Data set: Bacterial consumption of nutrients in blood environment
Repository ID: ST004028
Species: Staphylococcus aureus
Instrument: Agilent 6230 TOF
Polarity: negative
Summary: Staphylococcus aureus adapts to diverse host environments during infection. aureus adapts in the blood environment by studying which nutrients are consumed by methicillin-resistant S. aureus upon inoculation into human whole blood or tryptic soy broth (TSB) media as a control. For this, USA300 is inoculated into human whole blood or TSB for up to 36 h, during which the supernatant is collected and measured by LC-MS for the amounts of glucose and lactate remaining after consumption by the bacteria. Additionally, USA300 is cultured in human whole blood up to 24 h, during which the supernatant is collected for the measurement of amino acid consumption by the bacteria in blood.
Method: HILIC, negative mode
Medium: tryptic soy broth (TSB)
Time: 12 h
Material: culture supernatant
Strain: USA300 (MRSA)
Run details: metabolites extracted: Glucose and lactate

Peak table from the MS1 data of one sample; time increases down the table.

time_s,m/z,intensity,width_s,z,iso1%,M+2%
337,685.413,6.9e3,13,-,-,-
337,515.179,6.6e3,12,-,-,-
337,1121.868,6.3e3,12,-,-,-
337,447.191,6.1e3,13,1,47,-
337,185.092,5.4e3,13,-,-,-
337,889.851,5.1e3,5,-,-,-
338,374.005,1.5e4,10,1,19,-
338,238.930,1.5e4,15,-,-,-
338,781.930,1.2e4,10,-,-,-
338,713.942,1.2e4,10,-,-,-
338,849.917,1.1e4,10,1,35,-
338,238.085,1.1e4,13,-,-,-
338,917.905,9.4e3,10,-,-,-
338,985.892,8.9e3,11,-,-,-
338,821.389,8.8e3,12,-,-,-
338,855.383,8.5e3,13,-,-,-
338,753.401,7.7e3,12,-,-,-
338,991.357,7.6e3,14,1,40,-
338,295.088,7.1e3,8,-,-,-
338,1093.338,7.1e3,14,-,-,-
338,1161.327,6.7e3,16,1,43,-
338,1161.809,5.1e3,10,-,-,-
339,295.139,3.1e4,11,1,20,-
339,102.055,2.1e4,12,-,-,-
339,719.407,7.8e3,13,-,-,-
339,1053.880,7.7e3,10,-,-,-
339,1195.321,7.5e3,14,-,-,-
339,363.075,6.7e3,10,-,-,-
339,140.985,6.5e3,12,-,-,-
339,251.101,5.4e3,12,-,-,-
339,651.420,5.4e3,12,-,-,-
340,201.980,1.9e4,11,-,-,-
340,220.071,9.0e3,13,-,-,-
340,1025.827,5.6e3,7,-,-,-
341,258.145,1.9e4,23,-,-,-
341,326.132,1.4e4,21,1,24,-
341,394.120,1.0e4,23,-,-,-
341,462.114,5.5e3,18,-,-,-
342,461.152,9.3e3,13,-,-,-
344,821.841,7.2e3,52,1,50,-
344,991.809,6.4e3,22,1,56,-
345,685.865,7.5e3,70,-,-,-
346,923.822,7.0e3,23,1,57,-
346,1127.787,6.5e3,15,1,54,-
346,1161.782,5.6e3,16,1,68,-
347,216.934,1.6e4,14,-,-,-
347,218.934,1.3e4,11,-,-,-
347,1059.800,6.3e3,20,1,54,-
348,889.829,7.5e3,26,-,-,-
348,719.859,7.1e3,51,-,-,-
349,1025.804,7.4e3,20,1,61,-
349,753.852,7.2e3,51,1,60,-
349,855.834,7.1e3,46,-,-,-
351,787.846,7.0e3,47,-,-,-
351,957.814,5.9e3,15,-,-,-
355,417.011,6.4e3,11,-,-,-
355,688.960,5.1e3,16,-,-,-
356,213.048,2.9e4,14,1,12,-
356,281.036,1.8e4,13,-,-,-
356,349.027,9.2e3,14,-,-,-
357,145.061,3.2e4,12,-,-,-
358,950.357,6.3e3,26,-,-,-
359,219.097,2.0e4,13,-,-,-
359,287.086,7.9e3,14,-,-,-
361,257.075,1.1e4,16,-,-,-
361,84.009,9.3e3,97,-,-,-
361,270.144,8.0e3,17,-,-,-
361,325.063,6.4e3,13,-,-,-
361,984.351,6.0e3,26,-,-,-
361,1052.339,5.5e3,28,-,-,-
362,189.087,2.3e4,14,1,14,-
362,848.374,7.1e3,26,-,-,-
362,571.161,6.4e3,22,-,-,-
362,580.259,6.2e3,20,-,-,-
362,916.363,5.8e3,28,-,-,-
362,1107.852,5.7e3,22,-,-,-
362,1018.344,5.6e3,30,-,-,-
363,1138.439,9.9e3,14,-,-,-
363,182.980,6.6e3,29,-,-,-
363,549.168,5.4e3,18,-,-,-
363,175.071,5.2e3,21,-,-,-
364,359.989,1.0e4,23,-,-,-
364,903.888,9.5e3,24,-,-,-
364,971.876,7.7e3,25,-,-,-
364,882.369,7.1e3,25,-,-,-
364,780.387,6.9e3,27,-,-,-
364,678.406,5.2e3,25,-,-,-
365,503.171,1.7e4,21,-,-,-
365,551.319,8.1e3,32,1,45,-
365,572.190,6.6e3,8,-,-,-
365,1039.864,6.5e3,24,-,-,-
365,186.037,5.4e3,19,-,-,-
365,118.050,5.4e3,22,-,-,-
365,495.964,5.2e3,26,-,-,-
365,309.129,5.2e3,7,-,-,-
366,435.187,1.5e4,25,1,28,-
366,427.977,7.5e3,22,-,-,-
366,746.394,6.7e3,25,-,-,-
366,1037.997,6.6e3,47,-,-,-
366,1139.443,5.4e3,16,1,48,-
366,1086.332,5.2e3,24,-,-,-
367,295.140,3.4e4,26,1,22,-
367,88.040,2.9e4,22,-,-,-
367,292.002,1.6e4,23,-,-,-
367,563.952,7.1e3,24,-,-,-
368,199.069,3.1e4,17,-,-,-
368,699.926,1.1e4,24,-,-,-
368,631.939,8.2e3,23,-,-,-
368,1175.836,5.8e3,26,-,-,-
368,403.032,5.6e3,18,-,-,-
369,767.913,1.1e4,25,1,24,-
369,835.901,1.1e4,24,1,27,-
369,226.070,5.4e3,46,-,-,-
370,129.975,1.8e4,66,-,-,-
370,510.880,1.7e4,70,-,-,-
370,140.985,9.4e3,33,-,-,-
370,352.161,9.0e3,21,-,-,-
370,651.871,7.7e3,72,-,-,-
370,814.383,7.3e3,25,-,-,-
370,265.129,7.1e3,37,-,-,-
370,712.400,6.4e3,26,-,-,-
370,609.557,6.1e3,29,1,48,-
371,460.329,6.4e3,43,-,-,-
372,328.112,2.7e4,25,1,21,-
372,581.525,2.0e4,33,1,38,-
372,157.023,8.8e3,16,-,-,-
372,699.477,8.1e3,70,-,-,-
372,313.099,7.9e3,27,-,-,-
372,225.012,7.4e3,11,-,-,-
373,578.868,2.1e4,67,-,-,-
373,187.964,1.9e4,25,1,23,-
373,396.099,1.7e4,26,-,-,-
373,306.918,1.5e4,54,-,-,-
373,86.986,1.2e4,73,-,-,-
373,345.120,8.5e3,28,-,-,-
373,335.045,7.8e3,16,-,-,-
373,648.854,7.7e3,41,-,-,-
373,444.891,7.3e3,51,-,-,-
373,362.203,7.1e3,22,-,-,-
373,296.139,6.5e3,8,-,-,-
373,506.334,5.8e3,102,-,-,-
374,312.105,9.6e3,7,-,-,-
374,464.087,8.2e3,23,-,-,-
374,716.842,6.1e3,67,-,-,-
374,376.903,5.6e3,55,-,-,-
375,374.906,1.3e4,76,-,-,-
375,104.953,1.1e4,76,-,-,-
375,204.970,7.1e3,121,-,-,-
375,617.877,6.1e3,74,-,-,-
375,242.102,5.8e3,40,-,-,-
376,102.956,3.4e4,75,-,-,-
376,61.988,2.4e4,67,-,-,-
376,442.893,1.5e4,73,-,-,-
376,170.943,1.5e4,70,-,-,-
376,505.331,1.4e4,200,-,-,-
376,782.831,1.2e4,77,1,26,36
376,220.072,1.2e4,27,-,-,-
376,580.866,8.8e3,45,-,-,-
376,403.162,7.9e3,71,1,34,-
376,225.017,6.4e3,18,-,-,-
376,142.979,5.3e3,72,-,-,-
376,745.483,5.1e3,36,-,-,-
377,251.100,7.3e3,34,-,-,-
377,512.878,6.4e3,71,-,-,-
377,239.090,5.6e3,30,-,-,-
377,172.942,5.4e3,69,-,-,-
378,714.843,1.8e4,71,-,-,-
378,918.808,6.8e3,66,-,-,-
378,700.480,5.2e3,61,-,-,-
379,646.855,1.9e4,64,1,22,-
379,134.046,1.4e4,28,-,-,-
379,65.999,1.2e4,73,-,-,-
379,57.976,1.1e4,84,-,-,-
379,180.053,9.3e3,31,-,-,-
379,850.819,9.1e3,76,-,-,-
379,521.326,7.6e3,27,-,-,-
379,240.089,6.0e3,37,-,-,-
379,308.916,5.7e3,54,-,-,-
380,218.940,1.3e4,4,-,-,-
380,177.066,1.1e4,77,-,-,-
380,137.968,6.4e3,61,-,-,-
381,649.512,2.7e4,66,1,41,-
381,136.982,1.6e4,72,-,-,-
381,248.039,1.4e4,59,-,-,-
381,1065.925,1.4e4,53,1,39,-
382,146.923,9.3e3,50,-,-,-
382,986.796,5.6e3,65,-,-,-
383,157.014,6.0e3,4,-,-,-
383,708.172,5.4e3,17,-,-,-
384,115.920,1.9e4,57,-,-,-
384,197.962,6.8e3,65,-,-,-
385,136.863,1.8e4,50,-,-,-
385,572.195,1.7e4,16,1,29,-
385,640.183,9.5e3,16,1,32,-
385,550.214,8.8e3,14,1,36,-
385,172.022,7.6e3,14,-,-,-
385,258.145,6.5e3,11,-,-,-
386,625.335,7.8e3,21,1,49,-
386,130.929,5.7e3,41,-,-,-
387,134.865,4.5e4,49,-,-,-
387,213.046,9.5e3,11,-,-,-
387,281.037,6.4e3,12,-,-,-
388,132.867,4.1e4,50,-,-,-
388,518.149,5.3e3,22,-,-,-
389,111.869,5.2e3,9,-,-,-
391,216.933,2.3e4,55,1,10,78
391,141.923,7.0e3,92,-,-,-
392,116.927,8.9e3,79,-,-,-
393,369.138,5.6e3,19,-,-,-
394,133.923,1.3e4,56,-,-,-
394,142.927,1.1e4,55,-,-,-
395,440.250,5.6e3,17,-,-,-
396,154.975,7.7e3,112,-,-,-
397,740.491,9.5e3,15,1,49,-
398,142.011,6.5e3,17,-,-,-
400,915.594,1.9e4,17,1,61,28
401,808.834,9.5e3,33,-,-,-
401,876.824,5.8e3,33,-,-,-
401,617.153,5.8e3,16,-,-,-
402,1021.599,7.0e3,6,-,-,-
403,186.037,1.4e4,12,-,-,-
403,254.025,6.3e3,17,-,-,-
404,118.050,1.4e4,12,-,-,-
405,549.165,8.2e3,16,-,-,-
406,205.081,2.1e4,31,-,-,-
406,503.166,6.6e3,15,-,-,-
406,273.069,6.2e3,29,-,-,-
406,730.817,5.7e3,30,-,-,-
406,662.830,5.6e3,32,-,-,-
407,1038.010,5.4e3,8,-,-,-
408,672.858,1.6e4,32,1,17,-
408,740.846,1.2e4,31,-,-,-
408,594.843,6.3e3,31,-,-,-
408,413.111,5.5e3,18,-,-,-
408,296.142,5.1e3,22,-,-,-
409,604.870,1.9e4,32,-,-,-
409,468.895,1.8e4,29,-,-,-
409,892.797,5.7e3,27,-,-,-
409,359.156,5.7e3,28,-,-,-
409,441.054,5.6e3,57,-,-,-
411,563.182,7.4e3,17,1,30,-
411,154.035,6.0e3,76,-,-,-
412,237.984,2.5e4,50,-,-,-
412,526.855,5.7e3,30,-,-,-
414,536.883,2.1e4,32,-,-,-
417,311.046,2.0e4,14,-,-,-
417,673.270,5.2e3,21,1,41,-
418,243.059,3.8e4,15,-,-,-
418,301.149,2.0e4,16,-,-,-
418,617.275,6.9e3,20,1,42,-
418,824.809,6.1e3,26,-,-,-
418,304.034,5.3e3,17,-,-,-
419,364.132,1.0e4,23,-,-,-
419,756.820,8.1e3,25,-,-,-
420,379.123,2.6e4,18,1,22,-
420,400.908,2.3e4,30,-,-,-
420,373.066,1.7e4,33,-,-,-
420,652.369,6.1e3,17,1,44,-
421,381.085,3.9e4,10,1,18,9
421,313.097,2.0e4,9,1,19,-
421,552.857,1.2e4,21,-,-,-
421,226.078,8.1e3,16,-,-,-
421,239.090,7.8e3,25,-,-,-
421,677.544,7.8e3,64,-,-,-
421,396.121,5.6e3,5,-,-,-
422,345.176,1.4e4,14,-,-,-
422,688.328,1.3e4,11,2,84,-
422,267.092,7.2e3,13,-,-,-
422,756.316,5.9e3,14,1,51,-
422,251.099,5.7e3,33,-,-,-
423,279.070,3.3e4,12,-,-,-
423,305.078,3.0e4,33,1,16,-
423,666.346,1.3e4,18,1,39,-
423,620.844,1.2e4,24,-,-,-
424,211.082,2.4e4,13,1,17,-
424,405.139,1.8e4,8,-,-,-
424,349.170,1.2e4,10,-,-,-
424,718.372,8.7e3,6,1,44,-
424,165.075,6.4e3,22,-,-,-
424,449.237,5.8e3,11,-,-,-
425,337.150,2.3e4,8,1,25,-
425,332.921,2.2e4,27,-,-,-
425,650.387,1.9e4,7,1,38,-
425,511.255,1.7e4,9,1,29,-
425,306.156,1.4e4,6,-,-,-
425,484.869,1.4e4,18,-,-,-
425,636.819,9.9e3,8,-,-,-
425,704.807,6.9e3,21,-,-,-
426,352.161,3.7e4,6,1,22,-
426,420.149,3.3e4,7,1,20,-
426,416.882,1.5e4,8,-,-,-
426,349.111,1.2e4,8,-,-,-
426,568.831,1.0e4,7,-,-,-
426,442.227,9.6e3,8,-,-,-
426,652.792,8.7e3,5,-,-,-
426,363.184,7.5e3,4,-,-,-
426,442.169,7.2e3,7,-,-,-
426,720.781,6.6e3,6,-,-,-
426,426.237,5.6e3,9,-,-,-
426,788.769,5.6e3,7,-,-,-
427,348.895,1.9e4,15,-,-,-
427,500.844,1.2e4,6,-,-,-
427,584.805,9.0e3,12,-,-,-
427,281.125,7.9e3,10,-,-,-
427,804.742,5.9e3,7,-,-,-
427,1038.007,5.1e3,10,-,-,-
428,432.856,1.4e4,23,-,-,-
428,668.766,7.7e3,12,-,-,-
428,148.051,7.5e3,5,-,-,-
428,820.716,5.3e3,11,-,-,-
429,280.907,3.1e4,95,-,-,-
429,516.817,1.3e4,85,-,-,-
429,684.741,1.1e4,20,-,-,-
429,600.779,1.0e4,17,-,-,-
429,752.728,7.2e3,13,-,-,-
429,920.653,5.3e3,14,-,-,-
430,321.052,3.4e4,67,-,-,-
430,364.869,2.4e4,95,-,-,-
430,448.830,1.8e4,90,-,-,-
430,784.676,8.7e3,12,1,22,-
430,450.829,6.2e3,96,-,-,-
431,405.014,9.0e3,77,-,-,-
431,852.663,6.8e3,15,-,-,-
431,534.790,6.5e3,91,-,-,-
432,532.791,1.5e4,92,-,-,-
432,700.715,9.1e3,18,1,24,63
433,182.042,1.4e4,9,-,-,-
433,198.016,1.0e4,12,-,-,-
433,473.001,5.4e3,67,-,-,-
434,114.054,1.5e4,12,-,-,-
434,250.028,8.0e3,22,-,-,-
435,266.003,9.0e3,14,-,-,-
435,251.098,5.2e3,15,-,-,-
436,534.877,9.5e3,18,-,-,-
437,298.967,1.3e4,17,-,-,-
437,366.955,9.7e3,18,-,-,-
437,466.890,7.1e3,20,-,-,-
437,702.796,6.6e3,18,-,-,-
437,1037.994,6.1e3,42,-,-,-
437,602.863,5.9e3,20,-,-,-
437,550.850,5.4e3,19,-,-,-
437,786.752,5.2e3,15,-,-,-
438,199.032,4.4e4,16,1,8,-
438,215.006,4.3e4,15,1,7,11
438,382.928,1.1e4,17,-,-,-
438,450.916,9.2e3,17,-,-,-
438,267.017,6.4e3,20,-,-,-
438,770.776,5.6e3,13,-,-,-
439,618.837,6.5e3,17,-,-,-
440,282.993,1.4e4,17,-,-,-
442,201.086,7.0e3,40,-,-,-
447,182.054,5.3e3,6,-,-,-
447,797.258,5.2e3,7,-,-,-
448,665.214,3.4e4,10,1,26,8
448,779.206,1.6e4,11,1,27,15
448,963.103,1.2e4,12,1,39,34
448,701.192,9.8e3,9,1,30,52
449,879.142,2.2e4,11,1,40,32
449,1047.063,7.2e3,10,-,-,-
449,785.152,6.3e3,11,1,30,51
450,863.168,1.5e4,10,1,38,19
450,947.129,1.2e4,11,1,36,-
450,1031.090,8.1e3,11,1,50,-
450,1115.052,5.2e3,11,1,45,-
456,345.177,1.7e4,17,-,-,-
457,145.060,1.7e4,16,-,-,-
458,213.046,8.5e3,19,-,-,-
461,768.701,8.4e3,64,-,-,-
462,196.071,2.5e4,14,-,-,-
463,652.373,1.1e4,36,1,40,-
465,282.906,5.8e3,98,-,-,-
465,90.144,5.4e3,9,-,-,-
467,388.154,8.7e3,42,-,-,-
467,420.151,7.5e3,36,-,-,-
467,366.867,6.7e3,85,-,-,-
467,266.932,5.8e3,47,-,-,-
468,836.689,6.4e3,39,-,-,-
468,602.777,6.4e3,41,-,-,-
468,753.378,5.8e3,26,-,-,-
468,770.701,5.5e3,86,-,-,-
469,198.945,8.6e3,120,-,-,-
470,1021.600,7.1e3,11,-,-,-
471,791.333,5.8e3,30,1,54,-
475,387.149,4.5e4,38,-,-,-
476,718.373,8.0e3,18,1,44,-
476,382.841,7.2e3,64,-,-,-
477,734.348,1.8e4,20,1,44,22
477,214.918,8.9e3,70,-,-,-
477,818.310,5.9e3,23,1,43,-
478,192.076,1.2e4,56,-,-,-
479,466.802,7.1e3,60,-,-,-
479,802.335,5.2e3,18,-,-,-
480,130.957,2.6e4,103,-,-,-
480,464.804,1.5e4,64,-,-,-
480,849.375,9.2e3,13,1,50,29
480,550.764,5.6e3,59,-,-,-
481,811.419,8.2e3,13,1,51,-
482,251.100,6.0e3,11,-,-,-
483,212.920,4.4e4,73,1,6,-
483,298.880,7.3e3,67,-,-,-
